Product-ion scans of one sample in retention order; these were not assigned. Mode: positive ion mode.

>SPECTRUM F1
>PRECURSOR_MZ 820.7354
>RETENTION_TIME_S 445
(184.0723, 12.2%)
(521.4548, 1.2%)
(547.4713, 6.9%)
(549.4847, 12.4%)
(762.6019, 100.0%)
(820.7325, 21.4%)

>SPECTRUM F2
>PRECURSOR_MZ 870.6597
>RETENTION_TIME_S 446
(184.0741, 1.5%)
(197.0799, 17.4%)
(203.1762, 1.4%)
(355.2207, 1.6%)
(467.3864, 1.6%)
(591.4987, 1.3%)
(603.5265, 1.4%)
(657.5657, 2.1%)
(812.6146, 15.9%)
(835.6297, 5.3%)
(853.6346, 22.0%)
(853.6957, 2.1%)
(853.7417, 1.4%)
(870.6641, 100.0%)

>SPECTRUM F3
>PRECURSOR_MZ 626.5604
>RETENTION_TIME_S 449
(59.0624, 3.0%)
(237.2216, 4.3%)
(238.2223, 3.5%)
(326.2425, 2.8%)
(327.2490, 2.6%)
(353.2695, 42.5%)
(354.2711, 100.0%)
(355.2732, 78.9%)
(382.3048, 6.1%)
(383.3082, 7.1%)
(547.4694, 2.7%)
(548.4723, 8.6%)
(549.4780, 71.7%)
(609.5015, 6.6%)

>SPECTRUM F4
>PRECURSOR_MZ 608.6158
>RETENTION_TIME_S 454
(206.1927, 19.4%)
(208.2073, 19.7%)
(282.2805, 26.8%)
(310.3143, 24.4%)
(311.2595, 48.0%)
(337.2731, 46.0%)
(440.2115, 29.5%)
(495.2738, 27.3%)
(496.2754, 82.0%)
(552.3329, 84.3%)
(572.5389, 63.7%)
(573.4823, 78.4%)
(590.5458, 100.0%)
(591.4990, 22.6%)

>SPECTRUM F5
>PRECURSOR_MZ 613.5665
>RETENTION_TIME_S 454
(311.2578, 8.1%)
(312.2620, 22.5%)
(313.2651, 25.3%)
(314.2682, 14.6%)
(315.2809, 2.6%)
(338.2767, 1.9%)
(339.2872, 10.9%)
(340.2925, 23.8%)
(341.2959, 29.4%)
(342.2989, 16.0%)
(576.5056, 7.5%)
(577.5103, 7.1%)
(578.5127, 100.0%)
(596.5245, 13.8%)

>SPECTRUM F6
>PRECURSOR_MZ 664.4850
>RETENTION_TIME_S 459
(327.0793, 2.5%)
(328.0833, 1.6%)
(383.1388, 5.1%)
(384.1428, 5.8%)
(439.2007, 13.1%)
(440.2077, 19.4%)
(495.2658, 30.4%)
(496.2704, 65.5%)
(551.3286, 21.8%)
(552.3321, 75.9%)
(607.3921, 13.3%)
(608.3953, 100.0%)
(662.3557, 1.1%)

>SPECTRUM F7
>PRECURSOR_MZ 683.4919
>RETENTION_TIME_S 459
(441.2051, 1.7%)
(496.2711, 3.0%)
(497.2758, 8.3%)
(498.2795, 7.6%)
(552.3320, 2.2%)
(553.3390, 8.1%)
(554.3447, 12.3%)
(609.3964, 7.5%)
(610.3983, 23.5%)
(665.4606, 5.1%)
(666.4645, 100.0%)
(683.4891, 12.3%)

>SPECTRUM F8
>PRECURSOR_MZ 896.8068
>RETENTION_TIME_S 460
(121.0646, 19.3%)
(575.5264, 1.5%)
(641.6274, 1.6%)
(723.6967, 15.2%)
(741.7087, 8.6%)
(825.7328, 4.3%)
(825.7742, 1.8%)
(838.6229, 14.9%)
(838.6514, 10.1%)
(843.7589, 21.4%)
(861.7606, 13.2%)
(861.8077, 1.8%)
(879.7811, 91.5%)
(896.8033, 100.0%)

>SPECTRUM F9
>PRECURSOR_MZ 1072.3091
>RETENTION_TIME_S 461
(266.9982, 0.9%)
(281.0523, 3.3%)
(341.0189, 3.7%)
(355.0706, 14.8%)
(371.1021, 13.0%)
(415.0387, 0.9%)
(429.0898, 10.3%)
(445.1223, 9.9%)
(503.1126, 4.1%)
(519.1407, 1.6%)
(577.1345, 1.4%)
(664.4532, 1.1%)
(1037.2686, 10.3%)
(1072.3099, 100.0%)

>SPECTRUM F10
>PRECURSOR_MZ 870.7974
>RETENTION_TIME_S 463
(121.0644, 31.6%)
(590.5536, 2.2%)
(591.5485, 2.8%)
(592.5571, 3.9%)
(679.6635, 3.3%)
(697.6877, 28.1%)
(715.6989, 7.4%)
(799.7263, 4.9%)
(810.5409, 4.7%)
(810.6073, 4.1%)
(812.6031, 2.3%)
(817.7466, 18.3%)
(835.7518, 10.1%)
(853.7642, 100.0%)

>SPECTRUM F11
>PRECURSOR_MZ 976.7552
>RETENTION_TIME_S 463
(121.0651, 9.0%)
(641.5159, 2.5%)
(723.6847, 5.3%)
(723.7149, 8.7%)
(741.7142, 2.9%)
(802.6532, 2.8%)
(810.5877, 3.9%)
(825.7455, 5.5%)
(843.7623, 12.0%)
(861.7842, 3.4%)
(879.7809, 56.9%)
(896.8041, 38.4%)
(959.7186, 2.6%)
(976.7501, 100.0%)

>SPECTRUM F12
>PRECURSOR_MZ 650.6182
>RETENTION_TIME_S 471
(59.0623, 10.4%)
(206.1892, 0.9%)
(351.2526, 2.6%)
(353.2943, 0.5%)
(377.2720, 0.7%)
(379.2858, 2.7%)
(381.3003, 0.6%)
(407.3124, 0.6%)
(556.5473, 1.3%)
(573.4998, 1.1%)
(574.5549, 2.8%)
(615.5305, 0.7%)
(633.5093, 4.1%)
(650.6184, 100.0%)

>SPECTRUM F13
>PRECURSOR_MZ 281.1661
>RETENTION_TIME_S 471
(57.0732, 2.2%)
(93.0334, 1.8%)
(121.0284, 5.7%)
(122.0302, 4.5%)
(123.0325, 3.7%)
(149.0223, 56.5%)
(150.0259, 90.1%)
(151.0280, 100.0%)
(205.0824, 4.9%)
(206.0867, 10.8%)
(207.0927, 22.9%)
(239.1670, 2.2%)
(281.1635, 24.0%)

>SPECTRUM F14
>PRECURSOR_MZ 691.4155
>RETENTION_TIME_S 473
(206.1907, 3.8%)
(301.1394, 30.0%)
(413.2668, 100.0%)
(549.4803, 1.5%)
(550.4908, 22.3%)
(550.5522, 2.2%)
(556.5398, 3.3%)
(556.5620, 1.2%)
(574.5536, 11.2%)
(576.5004, 2.8%)
(576.5300, 1.1%)
(592.5706, 1.1%)
(656.5836, 2.0%)
(691.4225, 34.2%)

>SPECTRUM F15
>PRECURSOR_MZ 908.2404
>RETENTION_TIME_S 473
(223.0607, 1.2%)
(266.9979, 2.0%)
(281.0525, 4.2%)
(297.0823, 1.9%)
(341.0173, 4.4%)
(355.0724, 13.8%)
(371.1006, 16.3%)
(429.0892, 7.8%)
(445.1195, 10.6%)
(503.1123, 1.2%)
(783.3159, 1.1%)
(811.7330, 1.6%)
(827.7767, 1.1%)
(908.2313, 100.0%)

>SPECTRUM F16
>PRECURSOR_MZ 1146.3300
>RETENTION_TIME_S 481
(221.0837, 1.3%)
(266.9986, 1.6%)
(281.0503, 4.7%)
(341.0187, 4.9%)
(355.0699, 16.9%)
(371.1016, 17.4%)
(429.0896, 15.6%)
(445.1202, 13.4%)
(503.1059, 5.7%)
(519.1375, 3.0%)
(577.1274, 1.5%)
(1095.2655, 1.5%)
(1111.2938, 17.7%)
(1146.3284, 100.0%)

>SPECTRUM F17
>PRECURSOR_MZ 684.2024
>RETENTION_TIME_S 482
(147.0647, 2.4%)
(207.0317, 4.5%)
(221.0838, 8.4%)
(266.9988, 3.8%)
(281.0515, 5.3%)
(295.1029, 2.1%)
(324.9863, 1.5%)
(341.0190, 28.7%)
(355.0708, 19.0%)
(400.9838, 3.9%)
(429.0901, 44.3%)
(445.1209, 1.2%)
(489.0553, 1.8%)
(684.2045, 100.0%)

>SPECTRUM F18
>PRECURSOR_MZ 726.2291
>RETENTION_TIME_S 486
(59.0632, 2.9%)
(336.1295, 3.0%)
(439.3340, 4.3%)
(453.3547, 10.2%)
(481.4065, 2.2%)
(551.4885, 2.3%)
(643.4978, 2.2%)
(643.5276, 10.2%)
(643.5521, 4.0%)
(644.5317, 100.0%)
(666.4562, 5.7%)
(667.4756, 3.0%)
(685.4362, 47.0%)
(726.2274, 40.0%)

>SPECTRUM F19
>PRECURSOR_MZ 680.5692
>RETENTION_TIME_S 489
(380.2868, 1.6%)
(381.2939, 2.3%)
(382.3026, 1.7%)
(383.3068, 1.2%)
(439.2038, 3.8%)
(495.2654, 18.1%)
(551.3286, 22.1%)
(603.5317, 2.7%)
(607.3904, 32.1%)
(663.4547, 100.0%)
(680.5788, 15.9%)

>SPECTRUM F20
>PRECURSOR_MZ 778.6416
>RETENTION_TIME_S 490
(221.0467, 3.2%)
(473.3156, 2.2%)
(473.3365, 2.8%)
(505.3913, 4.1%)
(507.4054, 9.4%)
(519.4416, 3.7%)
(521.4617, 2.4%)
(533.4236, 2.4%)
(535.4285, 3.5%)
(561.4615, 6.2%)
(581.5544, 2.2%)
(743.6281, 18.7%)
(761.6287, 8.4%)
(778.6518, 100.0%)

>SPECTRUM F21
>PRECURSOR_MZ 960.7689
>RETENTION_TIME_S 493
(121.0642, 9.9%)
(664.4324, 3.0%)
(664.4634, 2.9%)
(665.4601, 7.5%)
(681.4758, 2.1%)
(682.4960, 1.8%)
(725.7158, 4.7%)
(845.7841, 10.9%)
(863.7849, 57.0%)
(880.8076, 27.9%)
(900.6555, 1.5%)
(900.7292, 1.4%)
(943.7349, 9.0%)
(960.7654, 100.0%)

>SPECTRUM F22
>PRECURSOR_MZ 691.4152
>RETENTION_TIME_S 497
(301.1406, 30.6%)
(413.2657, 100.0%)
(550.4867, 8.0%)
(576.5014, 1.6%)
(691.4194, 32.5%)

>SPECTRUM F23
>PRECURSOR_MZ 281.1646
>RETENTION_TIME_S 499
(65.0431, 1.8%)
(84.0816, 1.5%)
(93.0322, 2.3%)
(121.0296, 2.4%)
(122.0302, 3.6%)
(123.0316, 4.2%)
(149.0219, 63.4%)
(150.0254, 82.7%)
(151.0273, 100.0%)
(205.0805, 6.4%)
(206.0864, 9.9%)
(207.0901, 14.5%)
(207.1077, 3.6%)
(281.1652, 28.0%)

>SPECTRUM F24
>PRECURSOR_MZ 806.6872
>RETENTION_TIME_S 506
(493.4304, 4.4%)
(517.4273, 7.3%)
(519.4432, 16.5%)
(521.4431, 3.0%)
(535.4327, 13.2%)
(545.4528, 4.9%)
(547.4694, 52.9%)
(549.4826, 4.2%)
(563.4627, 10.3%)
(575.5051, 3.4%)
(589.4780, 3.2%)
(753.6497, 2.8%)
(771.6477, 23.3%)
(806.6863, 100.0%)

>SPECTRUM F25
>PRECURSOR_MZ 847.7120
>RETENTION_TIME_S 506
(59.0622, 5.6%)
(547.4682, 15.4%)
(548.4722, 24.4%)
(574.4877, 10.4%)
(575.5070, 52.5%)
(576.5073, 100.0%)
(602.5107, 5.0%)
(619.6005, 28.0%)
(760.5792, 9.4%)
(760.6146, 29.7%)
(789.6199, 9.1%)
(812.6514, 5.8%)
(830.6888, 2.9%)
(830.7453, 6.8%)

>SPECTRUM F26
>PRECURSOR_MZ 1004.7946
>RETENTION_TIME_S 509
(137.0561, 21.5%)
(549.4965, 21.9%)
(577.5181, 61.8%)
(871.7891, 15.7%)
(889.7827, 28.4%)
(889.8107, 33.9%)
(907.7788, 33.7%)
(907.8072, 100.0%)
(907.8478, 25.4%)
(924.8200, 45.9%)
(924.8497, 29.2%)
(924.8752, 23.6%)
(969.7531, 16.6%)
(987.7565, 26.5%)

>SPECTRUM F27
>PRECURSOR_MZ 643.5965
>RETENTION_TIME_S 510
(312.2611, 6.8%)
(340.2959, 7.8%)
(341.3005, 13.3%)
(342.3021, 14.2%)
(343.3099, 7.8%)
(356.2892, 5.8%)
(369.3276, 6.2%)
(370.3381, 9.1%)
(371.3417, 6.0%)
(606.5571, 6.2%)
(607.5517, 7.1%)
(608.5626, 100.0%)
(626.5695, 6.9%)
(643.5870, 80.8%)

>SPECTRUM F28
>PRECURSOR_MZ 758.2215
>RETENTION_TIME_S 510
(147.0648, 3.6%)
(184.0716, 1.6%)
(207.0309, 3.1%)
(221.0838, 7.2%)
(266.9992, 1.7%)
(281.0508, 30.7%)
(295.1027, 1.9%)
(326.9660, 2.8%)
(341.0182, 14.6%)
(355.0700, 10.8%)
(415.0378, 11.2%)
(429.0887, 19.7%)
(503.1076, 27.9%)
(758.2212, 100.0%)

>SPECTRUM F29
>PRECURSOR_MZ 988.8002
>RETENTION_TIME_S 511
(121.0638, 9.7%)
(753.7379, 3.0%)
(753.7769, 2.8%)
(855.8010, 1.2%)
(873.7783, 4.6%)
(873.8062, 10.5%)
(891.8123, 68.8%)
(891.8837, 1.3%)
(908.8544, 23.5%)
(953.7497, 1.6%)
(971.7422, 2.1%)
(971.7742, 4.2%)
(971.8083, 1.4%)
(988.7945, 100.0%)

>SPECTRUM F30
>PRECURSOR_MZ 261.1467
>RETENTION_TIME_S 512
(88.1130, 29.5%)
(95.0909, 7.7%)
(98.9758, 100.0%)
(141.0413, 18.7%)
(158.9910, 19.8%)
(160.0356, 74.6%)

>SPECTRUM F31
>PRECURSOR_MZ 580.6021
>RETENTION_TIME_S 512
(212.2390, 8.5%)
(240.2672, 4.9%)
(301.1397, 100.0%)
(302.1445, 99.7%)
(340.3630, 2.9%)
(368.3849, 2.0%)
(368.4008, 2.0%)
(517.4611, 8.3%)
(545.5595, 1.5%)
(562.5769, 2.1%)
(562.5992, 12.0%)
(563.5288, 4.9%)
(563.5774, 10.0%)
(580.6072, 88.4%)

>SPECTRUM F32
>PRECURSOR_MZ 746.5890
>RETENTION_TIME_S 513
(184.0714, 2.1%)
(339.2823, 1.2%)
(475.3413, 9.4%)
(503.3750, 2.4%)
(519.4417, 2.0%)
(547.4709, 46.7%)
(603.5321, 1.6%)
(604.5307, 1.2%)
(605.5472, 54.0%)
(626.4579, 2.5%)
(645.5462, 3.1%)
(686.4965, 1.6%)
(729.5795, 2.3%)
(746.5834, 100.0%)

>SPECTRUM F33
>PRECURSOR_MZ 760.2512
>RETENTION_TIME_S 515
(184.0728, 100.0%)
(281.0513, 50.8%)
(282.0521, 19.4%)
(283.0502, 29.1%)
(341.0144, 21.6%)
(343.0152, 18.6%)
(417.0335, 15.3%)
(429.0854, 19.6%)
(431.0894, 28.8%)
(503.1078, 20.5%)
(504.1097, 15.8%)
(505.1067, 47.7%)
(575.5044, 18.7%)
(619.6015, 53.7%)

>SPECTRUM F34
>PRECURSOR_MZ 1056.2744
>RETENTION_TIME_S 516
(223.0616, 0.6%)
(266.9983, 1.0%)
(281.0508, 2.9%)
(297.0812, 1.0%)
(341.0174, 2.9%)
(355.0706, 10.6%)
(371.1015, 14.7%)
(415.0368, 0.5%)
(429.0879, 6.5%)
(445.1198, 10.6%)
(503.1094, 1.6%)
(519.1427, 2.3%)
(1056.2784, 100.0%)

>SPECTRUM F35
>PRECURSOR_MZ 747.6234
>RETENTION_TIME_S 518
(59.0631, 4.7%)
(184.0729, 0.7%)
(319.1983, 0.6%)
(375.2569, 0.8%)
(375.2664, 0.7%)
(376.2556, 1.8%)
(393.2703, 1.3%)
(548.4857, 0.8%)
(605.5536, 1.5%)
(606.5565, 22.9%)
(646.6114, 0.8%)
(687.5295, 1.8%)
(730.6439, 20.1%)
(747.6206, 100.0%)

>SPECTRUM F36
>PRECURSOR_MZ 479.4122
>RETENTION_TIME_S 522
(59.0688, 1.0%)
(88.0789, 1.5%)
(88.1128, 100.0%)
(89.0725, 1.0%)
(89.1166, 22.3%)
(447.3611, 1.2%)

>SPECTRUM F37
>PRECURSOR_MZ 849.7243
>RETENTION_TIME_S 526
(547.4716, 5.6%)
(548.4811, 10.0%)
(549.4878, 39.2%)
(550.4905, 70.8%)
(552.5098, 3.7%)
(575.5024, 45.8%)
(576.5049, 100.0%)
(577.5168, 48.0%)
(578.5189, 93.9%)
(604.5388, 5.0%)
(762.5986, 7.2%)
(832.7455, 8.6%)

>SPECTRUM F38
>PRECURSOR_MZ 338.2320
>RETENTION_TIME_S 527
(59.0621, 100.0%)
(60.0646, 18.2%)
(60.0821, 20.6%)
(69.0732, 2.8%)
(149.0205, 6.1%)
(205.0860, 4.5%)
(240.2393, 4.0%)
(256.2624, 4.9%)
(279.0862, 2.9%)
(279.1603, 4.1%)
(280.0984, 8.5%)
(303.3043, 6.9%)
(321.2047, 5.2%)
(321.3197, 13.4%)

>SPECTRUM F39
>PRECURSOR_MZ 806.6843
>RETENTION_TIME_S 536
(521.4525, 1.9%)
(535.4335, 3.3%)
(547.4705, 16.2%)
(548.4750, 35.6%)
(549.4774, 49.5%)
(575.5010, 8.4%)
(717.7244, 3.1%)
(735.7375, 13.6%)
(753.7528, 12.2%)
(771.7512, 6.1%)
(771.7795, 4.4%)
(789.6577, 4.4%)
(789.7667, 61.1%)
(806.6832, 100.0%)

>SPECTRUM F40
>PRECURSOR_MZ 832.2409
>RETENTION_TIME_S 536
(207.0307, 1.9%)
(221.0838, 8.2%)
(266.9980, 2.6%)
(281.0508, 14.8%)
(295.1030, 2.0%)
(341.0187, 5.5%)
(355.0698, 39.5%)
(400.9810, 2.0%)
(415.0365, 5.6%)
(429.0880, 8.5%)
(503.1066, 8.7%)
(577.1243, 4.0%)
(815.2081, 3.0%)
(832.2385, 100.0%)

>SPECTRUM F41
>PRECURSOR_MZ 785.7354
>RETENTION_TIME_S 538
(184.0734, 11.3%)
(337.2723, 6.5%)
(465.3951, 9.8%)
(466.3972, 15.5%)
(488.3840, 7.8%)
(520.4421, 10.3%)
(541.4222, 11.3%)
(542.4292, 26.8%)
(543.4389, 43.4%)
(544.4426, 100.0%)
(546.4625, 9.5%)
(644.6392, 38.9%)
(768.6216, 19.7%)
(785.7308, 87.6%)

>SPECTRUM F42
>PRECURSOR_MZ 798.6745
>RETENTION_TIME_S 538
(149.0213, 3.9%)
(184.0745, 3.6%)
(261.1485, 1.3%)
(391.2848, 27.8%)
(408.3165, 1.4%)
(497.3891, 1.4%)
(579.5297, 1.4%)
(711.3810, 2.1%)
(721.6331, 3.7%)
(721.6671, 1.4%)
(740.5836, 4.4%)
(781.5831, 1.8%)
(781.6573, 1.4%)
(798.6663, 100.0%)

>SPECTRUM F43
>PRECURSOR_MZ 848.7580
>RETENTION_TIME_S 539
(547.4692, 4.9%)
(548.4579, 1.5%)
(548.4833, 1.8%)
(549.4838, 25.0%)
(550.4841, 2.5%)
(573.4816, 1.6%)
(574.4942, 2.5%)
(575.4990, 27.4%)
(576.5021, 4.9%)
(577.5153, 28.7%)
(589.4775, 1.5%)
(761.5983, 3.7%)
(831.7057, 2.7%)
(848.7574, 100.0%)

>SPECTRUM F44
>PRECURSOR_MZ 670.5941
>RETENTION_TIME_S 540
(369.2976, 9.3%)
(370.3395, 5.0%)
(381.3062, 4.3%)
(383.3158, 12.4%)
(397.3326, 19.7%)
(411.3465, 9.5%)
(537.4884, 4.0%)
(551.5204, 3.3%)
(565.5217, 27.1%)
(635.5473, 4.2%)
(635.5885, 19.6%)
(653.5649, 46.6%)
(653.6278, 4.5%)
(670.5972, 100.0%)

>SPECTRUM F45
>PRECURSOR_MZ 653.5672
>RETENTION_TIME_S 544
(284.2935, 1.7%)
(285.2982, 1.2%)
(337.2726, 3.7%)
(338.2779, 3.6%)
(369.3896, 1.9%)
(381.3146, 4.1%)
(399.3195, 1.6%)
(559.4847, 1.3%)
(617.6437, 2.0%)
(618.5919, 16.3%)
(635.5555, 7.3%)
(635.6518, 37.7%)
(636.6036, 9.2%)
(653.5631, 100.0%)

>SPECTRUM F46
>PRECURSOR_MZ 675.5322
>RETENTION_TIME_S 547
(360.3550, 4.7%)
(421.3053, 11.4%)
(640.6255, 10.7%)
(640.6510, 4.1%)
(657.4891, 0.6%)
(657.5431, 0.6%)
(658.6447, 1.3%)
(673.3839, 1.0%)
(675.5319, 100.0%)

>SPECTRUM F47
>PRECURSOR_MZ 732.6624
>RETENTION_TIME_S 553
(95.0857, 1.5%)
(109.1009, 1.3%)
(121.1023, 1.6%)
(123.1162, 1.8%)
(135.1157, 1.4%)
(149.1319, 2.2%)
(163.1505, 1.7%)
(184.0732, 35.8%)
(291.2363, 1.3%)
(591.5713, 17.8%)
(680.6219, 3.5%)
(715.6221, 5.3%)
(715.6521, 2.5%)
(732.6615, 100.0%)

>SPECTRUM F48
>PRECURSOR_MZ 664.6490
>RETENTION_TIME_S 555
(383.1418, 0.9%)
(439.2094, 1.1%)
(440.2099, 2.4%)
(495.2697, 4.5%)
(496.2703, 7.3%)
(549.4833, 1.0%)
(551.3163, 0.9%)
(551.3452, 0.9%)
(552.3323, 8.9%)
(607.3892, 1.2%)
(608.3955, 12.4%)
(629.5257, 0.9%)
(647.6335, 1.1%)
(664.6460, 100.0%)

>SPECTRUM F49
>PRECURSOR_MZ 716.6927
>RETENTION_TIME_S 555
(59.0626, 16.2%)
(280.2735, 0.6%)
(573.6806, 0.7%)
(575.5018, 43.8%)
(601.5227, 1.9%)
(639.6128, 0.7%)
(699.5914, 3.1%)
(699.6300, 0.7%)
(714.4087, 1.2%)
(716.6952, 100.0%)

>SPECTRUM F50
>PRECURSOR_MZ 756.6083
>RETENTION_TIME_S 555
(184.0736, 7.9%)
(206.1901, 1.0%)
(337.2419, 11.6%)
(397.2927, 1.3%)
(416.3049, 1.1%)
(501.4787, 0.6%)
(502.4937, 0.6%)
(636.5317, 0.8%)
(696.5833, 21.6%)
(696.6489, 0.7%)
(756.5974, 100.0%)

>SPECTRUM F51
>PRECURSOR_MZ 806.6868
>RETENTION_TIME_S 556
(88.1124, 1.8%)
(519.4475, 1.1%)
(521.4523, 3.9%)
(533.4197, 4.4%)
(535.4352, 4.1%)
(547.4731, 19.7%)
(549.4882, 100.0%)
(789.6572, 3.8%)
(806.6893, 62.5%)

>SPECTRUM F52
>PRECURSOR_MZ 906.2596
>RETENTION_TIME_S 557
(207.0319, 3.3%)
(221.0842, 10.3%)
(266.9991, 2.5%)
(281.0512, 11.6%)
(295.1033, 4.2%)
(341.0183, 12.8%)
(355.0702, 30.4%)
(400.9851, 2.1%)
(415.0359, 4.1%)
(429.0887, 43.0%)
(503.1066, 6.1%)
(651.1451, 2.2%)
(889.2349, 4.7%)
(906.2598, 100.0%)

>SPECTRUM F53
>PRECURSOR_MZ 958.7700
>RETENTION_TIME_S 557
(88.1116, 2.3%)
(301.1415, 26.6%)
(607.3795, 2.5%)
(663.4569, 13.2%)
(680.4862, 2.4%)
(680.6194, 100.0%)
(871.6946, 1.1%)
(923.7771, 1.7%)

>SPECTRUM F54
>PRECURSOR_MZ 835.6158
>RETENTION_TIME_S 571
(88.1129, 71.9%)
(89.1157, 9.6%)
(547.4696, 10.5%)
(548.4739, 21.2%)
(549.4867, 2.1%)
(550.4903, 4.2%)
(563.4646, 2.0%)
(564.4677, 4.5%)
(575.5020, 42.7%)
(576.5057, 100.0%)
(578.5203, 3.2%)
(818.6929, 6.6%)
(833.1003, 2.2%)
(835.6168, 17.9%)

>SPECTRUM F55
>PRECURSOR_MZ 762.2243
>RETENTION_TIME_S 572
(184.0735, 89.3%)
(185.0761, 6.9%)
(283.2265, 4.7%)
(311.2576, 9.7%)
(313.2782, 6.8%)
(489.3994, 9.6%)
(491.4071, 32.0%)
(519.4390, 100.0%)
(521.4529, 40.6%)
(547.4755, 11.0%)
(549.4842, 16.5%)
(577.5081, 4.4%)
(577.5333, 4.7%)
(762.2145, 5.8%)

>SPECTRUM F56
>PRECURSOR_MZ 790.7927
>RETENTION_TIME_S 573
(237.2201, 9.8%)
(311.2574, 12.4%)
(491.4107, 6.4%)
(493.4244, 31.4%)
(519.4387, 100.0%)
(520.4051, 12.8%)
(520.7567, 8.6%)
(520.9402, 6.8%)
(521.4675, 23.2%)
(547.4697, 93.6%)
(549.3568, 6.9%)
(573.4866, 26.0%)
(773.6651, 33.3%)
(788.1766, 6.3%)

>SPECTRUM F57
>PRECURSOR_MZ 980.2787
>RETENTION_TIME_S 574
(147.0650, 1.9%)
(207.0319, 3.1%)
(221.0841, 9.4%)
(266.9995, 1.6%)
(281.0512, 20.4%)
(295.1034, 4.7%)
(341.0187, 10.4%)
(355.0704, 21.1%)
(369.1212, 2.9%)
(415.0378, 6.1%)
(429.0891, 31.1%)
(503.1075, 26.9%)
(963.2539, 5.5%)
(980.2784, 100.0%)

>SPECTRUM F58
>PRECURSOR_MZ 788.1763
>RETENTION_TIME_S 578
(184.0726, 100.0%)
(451.3409, 23.3%)
(489.3966, 11.3%)
(517.4257, 46.6%)
(519.4298, 14.3%)
(545.4584, 48.1%)
(547.4719, 99.6%)
(549.4924, 16.7%)
(575.4912, 19.8%)
(603.5385, 81.6%)
(752.7317, 22.7%)
(770.7642, 12.6%)
(771.6492, 20.6%)
(786.1328, 14.4%)

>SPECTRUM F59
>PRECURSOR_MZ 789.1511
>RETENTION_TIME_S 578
(184.0724, 44.8%)
(311.2495, 9.7%)
(517.4256, 33.8%)
(519.4371, 41.9%)
(545.4479, 16.4%)
(545.4749, 8.1%)
(546.4468, 9.4%)
(547.4719, 100.0%)
(548.4828, 35.7%)
(549.4995, 9.2%)
(573.4842, 8.5%)
(575.5079, 12.3%)
(604.5254, 11.9%)
(604.5531, 13.9%)

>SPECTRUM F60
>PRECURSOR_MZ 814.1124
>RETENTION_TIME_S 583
(423.3253, 12.9%)
(515.4225, 27.4%)
(541.4691, 19.4%)
(543.4564, 14.6%)
(547.4873, 31.7%)
(547.5157, 9.8%)
(549.4797, 22.0%)
(571.4552, 14.9%)
(573.4809, 52.4%)
(573.5009, 10.0%)
(575.4982, 54.3%)
(760.7282, 25.9%)
(778.7498, 11.6%)
(796.7540, 100.0%)

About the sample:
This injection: method: QTOF positive mode; run type: pooled QC
Dataset: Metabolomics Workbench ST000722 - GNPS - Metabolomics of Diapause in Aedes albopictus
